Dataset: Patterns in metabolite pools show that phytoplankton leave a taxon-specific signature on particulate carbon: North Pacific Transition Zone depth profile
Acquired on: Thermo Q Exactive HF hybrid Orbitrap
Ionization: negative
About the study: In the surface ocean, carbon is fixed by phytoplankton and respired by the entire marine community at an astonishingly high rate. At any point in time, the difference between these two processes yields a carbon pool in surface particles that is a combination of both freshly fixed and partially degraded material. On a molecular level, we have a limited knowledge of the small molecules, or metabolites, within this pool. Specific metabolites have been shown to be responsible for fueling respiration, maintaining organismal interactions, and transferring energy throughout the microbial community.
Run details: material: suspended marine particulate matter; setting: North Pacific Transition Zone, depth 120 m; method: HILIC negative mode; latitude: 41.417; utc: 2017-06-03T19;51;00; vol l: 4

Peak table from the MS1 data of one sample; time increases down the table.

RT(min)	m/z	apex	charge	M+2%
15.97	123.055	1.5e5	-	-
15.97	152.947	1.3e5	-	-
15.99	130.040	1.9e5	-	-
15.99	150.067	1.8e5	-	-
15.99	95.024	1.6e5	-	-
15.99	226.054	1.5e5	-	-
15.99	133.051	1.4e5	-	-
15.99	186.078	1.3e5	-	-
15.99	236.871	1.0e5	-	-
15.99	99.019	8.2e4	-	-
16.00	159.893	2.0e5	-	-
16.00	86.024	1.6e5	-	-
16.00	104.985	1.4e5	-	-
16.02	191.975	1.0e5	-	-
16.03	82.040	2.4e5	-	-
16.03	60.957	2.0e5	-	-
16.03	237.871	1.7e5	-	-
16.03	103.988	1.2e5	-	-
16.03	171.139	1.1e5	-	-
16.03	239.871	1.0e5	-	-
16.05	160.892	1.6e5	-	-
16.06	240.871	2.3e5	-	-
16.06	238.870	1.7e5	-	-
16.06	85.028	1.2e5	-	-
16.06	336.834	1.2e5	-	-
16.08	162.893	2.3e5	-	-
16.08	148.051	2.1e5	-	-
16.08	171.067	2.0e5	-	-
16.08	192.972	1.2e5	-	-
16.08	164.895	1.2e5	-	-
16.08	234.872	1.2e5	-	-
16.08	216.830	9.2e4	-	-
16.09	176.932	1.3e5	-	-
16.09	242.873	1.0e5	-	-
16.11	150.950	2.5e5	-	-
16.11	156.894	1.6e5	-	-
16.11	101.035	1.6e5	-	-
16.11	161.893	1.2e5	-	-
16.11	96.909	6.9e4	-	-
16.12	158.008	1.6e5	-	-
16.12	110.035	8.9e4	-	-
16.14	61.004	2.0e5	-	-
16.17	61.018	3.4e5	-	-
16.17	61.004	1.8e5	-	-
16.18	118.903	1.5e5	-	-
16.18	112.922	1.0e5	-	-
16.21	61.036	2.3e5	-	-
16.21	227.546	1.9e5	-	-
16.24	60.974	1.8e5	-	-
16.24	216.831	8.7e4	-	-
16.26	61.009	1.4e5	-	-
16.29	82.040	1.3e5	-	-
16.31	194.931	4.3e5	-	-
16.31	60.957	2.6e5	-	-
16.31	104.985	1.1e5	-	-
16.31	159.893	9.9e4	-	-
16.32	227.550	2.1e5	-	-
16.32	122.035	1.2e5	-	-
16.34	237.871	1.2e5	-	-
16.34	135.982	9.3e4	-	-
16.35	61.036	2.3e5	-	-
16.35	194.926	1.7e5	-	-
16.35	105.935	1.2e5	-	-
16.37	103.988	1.1e5	-	-
16.38	160.892	8.4e4	-	-
16.41	114.019	9.5e4	-	-
16.43	184.007	8.4e4	-	-
16.44	91.029	4.1e5	-	-
16.44	60.948	2.8e5	-	-
16.44	131.035	2.3e5	-	-
16.44	107.043	1.7e5	-	-
16.44	130.040	1.6e5	-	-
16.44	107.024	1.2e5	-	-
16.44	147.067	8.0e4	-	-
16.49	78.918	3.2e5	-	-
16.49	134.894	1.8e5	-	-
16.49	171.139	9.9e4	-	-
16.49	314.866	8.8e4	-	-
16.50	65.013	2.5e5	-	-
16.53	86.024	1.7e5	-	-
16.53	95.024	1.4e5	-	-
16.53	226.054	1.4e5	-	-
16.53	143.915	1.3e5	-	-
16.55	117.928	1.8e5	-	-
16.59	60.967	3.8e5	-	-
16.59	85.028	1.2e5	-	-
16.61	176.932	7.4e4	-	-
16.62	112.985	1.6e5	-	-
16.64	82.040	9.5e4	-	-
16.67	184.007	1.0e5	-	-
16.68	104.985	1.2e5	-	-
16.70	61.003	4.0e5	-	-
16.71	60.976	1.8e5	-	-
16.71	216.830	1.6e5	-	-
16.73	227.551	1.3e5	-	-
16.75	136.051	4.2e5	-	-
16.75	92.024	4.1e5	-	-
16.75	148.051	4.0e5	-	-
16.75	122.035	3.4e5	-	-
16.75	120.056	3.3e5	-	-
